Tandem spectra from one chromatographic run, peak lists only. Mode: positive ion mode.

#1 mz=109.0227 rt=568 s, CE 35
85.0073 (0.45)
86.0070 (1.00)
93.0574 (0.10)
94.0127 (0.17)
95.0121 (0.30)

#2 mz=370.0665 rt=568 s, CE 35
74.9316 (0.15)
86.9141 (0.11)
228.2533 (0.11)
246.1747 (0.11)
255.9322 (0.12)
259.9675 (0.10)
288.0130 (0.12)
288.0571 (1.00)
301.6859 (0.12)
306.0234 (0.32)
306.0677 (0.66)
324.0341 (0.96)
326.1824 (0.11)
342.0452 (0.14)

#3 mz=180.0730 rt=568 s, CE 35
56.9655 (1.00)
57.0706 (0.07)
88.9688 (0.01)
97.9918 (0.60)
102.9485 (0.02)
113.9638 (0.02)
114.9485 (0.02)
116.0021 (0.19)
119.0495 (0.01)
120.0526 (0.02)
127.9721 (0.01)
128.9508 (0.03)
129.0259 (0.02)
131.9743 (0.01)
132.9585 (0.01)
134.0125 (0.02)
137.0145 (0.03)
137.9640 (0.02)
139.0177 (0.02)
140.9511 (0.02)
141.9591 (0.02)
142.9664 (0.01)
144.9827 (0.01)
146.0196 (0.02)
146.9615 (0.02)
155.9334 (0.03)
155.9747 (0.17)
156.9752 (0.02)

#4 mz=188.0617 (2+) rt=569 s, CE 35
55.9352 (0.03)
57.0706 (0.82)
83.0864 (0.04)
88.0221 (0.14)
105.9351 (0.04)
118.9433 (0.03)
119.9756 (0.06)
123.9457 (0.05)
123.9645 (0.05)
128.9509 (0.05)
137.0144 (0.10)
140.9511 (0.04)
146.0199 (0.12)
146.9614 (0.04)
153.5377 (0.03)
162.5429 (0.05)
163.9405 (0.12)
165.0459 (0.19)
174.0509 (0.19)
176.5540 (0.04)
181.9504 (0.05)
213.9850 (0.10)
220.7529 (0.16)
231.9951 (0.99)
250.0055 (1.00)
255.0110 (0.36)
268.0166 (0.03)
273.0214 (0.25)

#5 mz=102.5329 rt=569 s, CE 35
56.0100 (0.01)
56.9655 (1.00)
60.9585 (0.03)
68.0122 (0.01)
70.0132 (0.14)
74.0608 (0.03)
79.0185 (0.94)
88.0237 (0.76)
88.0444 (0.01)
89.0225 (0.01)
97.0081 (0.02)
97.0289 (0.03)

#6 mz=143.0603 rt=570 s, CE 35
56.9429 (0.07)
59.8916 (0.03)
60.9584 (0.08)
72.9377 (0.12)
86.0969 (0.04)
90.9483 (0.07)
96.0530 (0.04)
97.0081 (0.06)
102.0133 (0.07)
113.9640 (0.24)
118.9675 (0.20)
119.9877 (0.07)
120.0238 (1.00)
127.0185 (0.05)
131.9743 (0.13)
137.9979 (0.06)

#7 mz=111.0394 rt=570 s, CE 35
77.9994 (0.08)
87.0046 (1.00)
88.0047 (0.08)
96.0098 (0.23)
97.0099 (0.11)
99.0140 (0.02)

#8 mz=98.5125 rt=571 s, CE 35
56.9655 (1.00)

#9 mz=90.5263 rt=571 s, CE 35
56.9655 (1.00)
72.0815 (0.27)
87.0046 (0.30)

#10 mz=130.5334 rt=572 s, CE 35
56.9654 (0.01)
56.9876 (0.01)
78.9977 (0.15)
88.9531 (0.07)
97.0081 (1.00)
102.0134 (0.03)
106.9926 (0.01)
120.0238 (0.37)
125.0025 (0.02)
125.9611 (0.02)

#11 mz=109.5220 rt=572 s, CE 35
58.0469 (0.02)
62.0503 (0.02)
67.0549 (0.04)
72.9380 (0.02)
77.9994 (0.08)
81.0706 (0.02)
86.0069 (0.25)
87.0046 (1.00)
95.0122 (0.06)
96.0098 (0.20)
98.0134 (0.02)

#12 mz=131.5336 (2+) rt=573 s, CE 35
54.9662 (0.03)
56.6066 (0.04)
63.6473 (0.03)
65.5656 (0.04)
71.9300 (0.04)
76.8259 (0.04)
80.9931 (0.04)
81.9579 (0.03)
83.4816 (0.04)
87.1875 (0.04)
89.9404 (0.10)
90.9037 (0.08)
97.0080 (0.14)
99.0037 (0.43)
104.0089 (0.05)
107.9508 (0.07)
114.4887 (0.04)
120.0240 (0.04)
122.0194 (1.00)
125.9613 (0.14)
137.8875 (0.04)
145.0354 (0.07)
148.9769 (0.13)
149.9406 (0.05)
150.0139 (0.27)
171.7252 (0.04)
214.8792 (0.04)
220.0047 (0.28)

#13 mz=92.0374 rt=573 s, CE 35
52.0190 (1.00)
65.0267 (0.13)
65.0391 (0.12)
92.0374 (0.24)

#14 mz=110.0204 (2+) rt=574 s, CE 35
67.0549 (0.01)
77.9994 (0.07)
86.0070 (0.07)
86.5061 (0.03)
87.0046 (1.00)
89.5072 (0.02)
96.0098 (0.20)
98.5125 (0.18)
110.0203 (0.02)
111.9688 (0.01)
113.9640 (0.25)
131.9743 (0.13)
154.9904 (0.01)
220.0938 (0.06)

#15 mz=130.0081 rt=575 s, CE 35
55.9351 (0.02)
58.0263 (0.01)
78.9976 (0.14)
88.9530 (0.06)
97.0081 (1.00)
102.0133 (0.03)
120.0238 (0.38)
122.0195 (0.03)
125.0025 (0.03)
130.0077 (0.06)

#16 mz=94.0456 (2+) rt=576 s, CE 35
62.0245 (0.04)
71.0298 (1.00)
71.5302 (0.01)
73.5324 (0.02)
80.0350 (0.28)
82.0145 (0.01)
82.5377 (0.18)
91.5431 (0.02)
94.0456 (0.02)
100.0247 (0.04)
118.0352 (0.02)

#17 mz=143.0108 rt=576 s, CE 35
56.9430 (0.06)
60.9584 (0.07)
72.9377 (0.04)
90.9481 (0.05)
95.0496 (0.04)
96.0530 (0.05)
97.0079 (0.09)
102.0133 (0.08)
113.9640 (0.32)
118.9676 (0.17)
119.9878 (0.11)
120.0238 (1.00)
127.0184 (0.04)
131.9743 (0.17)
135.8201 (0.03)
137.0020 (0.04)
137.9983 (0.11)

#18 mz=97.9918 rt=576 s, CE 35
56.9655 (1.00)

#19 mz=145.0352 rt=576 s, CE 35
62.9298 (0.07)
103.9560 (0.06)
121.9664 (1.00)
122.0195 (0.11)
145.0353 (0.01)

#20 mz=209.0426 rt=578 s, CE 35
55.9580 (0.01)
57.0706 (0.54)
58.0660 (0.01)
58.0739 (0.03)
60.0813 (0.01)
84.9603 (1.00)
85.9635 (0.01)
102.9707 (0.17)
117.9597 (0.02)
118.0481 (0.01)
120.9809 (0.05)
125.9864 (0.19)
137.0145 (0.08)
143.9969 (0.21)
144.9997 (0.01)
146.0199 (0.07)
149.0597 (0.06)
162.0074 (0.03)
165.0457 (0.10)
167.0126 (0.02)
174.0510 (0.14)
184.9692 (0.04)
195.9743 (0.02)

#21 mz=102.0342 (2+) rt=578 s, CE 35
50.1634 (0.02)
55.7665 (0.02)
56.9655 (1.00)
58.5053 (0.07)
59.0611 (0.12)
60.9585 (0.04)
61.0483 (0.02)
63.8742 (0.02)
67.5106 (0.26)
70.0133 (0.11)
75.4613 (0.02)
76.5158 (0.17)
79.0185 (0.92)
85.5210 (0.03)
87.8020 (0.02)
88.0237 (0.72)
90.5264 (0.09)
97.0081 (0.03)
97.0288 (0.05)
99.5316 (0.07)
100.3767 (0.02)
120.7975 (0.02)
121.3770 (0.02)
137.8029 (0.02)

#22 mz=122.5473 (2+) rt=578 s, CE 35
54.5229 (0.10)
71.5831 (0.10)
79.0184 (0.12)
81.6672 (0.11)
82.0143 (0.11)
100.0248 (1.00)
100.8554 (0.09)
101.3969 (0.10)
118.0351 (0.31)
118.9283 (0.11)
119.0000 (0.10)
219.4478 (0.38)
219.4616 (0.48)
222.0883 (0.10)
224.9457 (0.10)

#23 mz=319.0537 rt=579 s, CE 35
184.9564 (0.05)
221.0875 (0.09)
221.1007 (0.19)
231.9950 (0.91)
250.0056 (1.00)
255.0108 (0.14)
256.2646 (0.08)
268.0169 (0.06)
273.0211 (0.09)

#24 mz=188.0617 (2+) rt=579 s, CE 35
55.9350 (0.04)
57.0706 (0.71)
88.0220 (0.07)
104.9081 (0.03)
105.9351 (0.04)
119.9753 (0.04)
123.9454 (0.05)
123.9644 (0.06)
128.9508 (0.05)
134.5118 (0.04)
135.9452 (0.03)
137.0144 (0.09)
146.0197 (0.12)
148.5230 (0.03)
162.5429 (0.08)
163.9400 (0.08)
165.0458 (0.14)
174.0511 (0.19)
181.9507 (0.06)
213.9844 (0.11)
220.7052 (0.15)
220.7185 (0.05)
231.9949 (0.83)
250.0055 (1.00)
251.0092 (0.03)
255.0109 (0.33)
273.0209 (0.22)
278.0252 (0.03)

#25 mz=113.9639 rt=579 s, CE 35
69.0340 (0.02)
69.0705 (0.02)
70.0658 (0.01)
71.9410 (0.05)
72.9378 (1.00)
76.9864 (0.01)
79.0548 (0.05)
90.0011 (0.02)
90.9482 (0.34)
95.0492 (0.01)
96.0812 (0.08)
97.0652 (0.01)
99.0063 (0.02)
108.9586 (0.05)
113.9640 (0.22)

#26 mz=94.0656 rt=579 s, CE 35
62.0245 (0.05)
71.0297 (1.00)
80.0350 (0.26)
82.0144 (0.01)
89.0402 (0.01)
94.0656 (0.27)

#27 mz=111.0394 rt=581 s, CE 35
77.9993 (0.06)
87.0046 (1.00)
88.0047 (0.09)
96.0098 (0.19)
97.0100 (0.07)

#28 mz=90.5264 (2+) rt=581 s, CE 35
50.0785 (0.38)
51.1772 (0.45)
56.9655 (1.00)
63.8841 (0.44)
67.3306 (0.45)
72.0814 (0.97)
87.0044 (0.57)
106.7815 (0.43)
109.4668 (0.43)
110.9990 (0.54)
117.4536 (0.41)
123.7026 (0.47)
131.8948 (0.51)
131.9741 (0.47)
138.9202 (0.41)
141.0622 (0.41)
151.3440 (0.43)
169.3308 (0.44)
179.5909 (0.43)

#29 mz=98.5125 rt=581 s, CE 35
56.9655 (1.00)

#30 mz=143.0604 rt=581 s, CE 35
56.9430 (0.04)
60.9584 (0.10)
72.9378 (0.06)
95.0496 (0.04)
97.0082 (0.08)
101.9502 (0.04)
102.0136 (0.07)
113.9640 (0.25)
116.0029 (0.04)
118.9676 (0.17)
119.9879 (0.09)
120.0238 (1.00)
121.9902 (0.03)
127.0185 (0.03)
131.9744 (0.10)
137.9981 (0.09)

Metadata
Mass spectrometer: Thermo Q Exactive HF hybrid Orbitrap
Run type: pooled QC
Sample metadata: material: Phytoplankton
Title: Kīlauea lava fuels phytoplankton bloom in the North Pacific Ocean - study of particulate metabolites
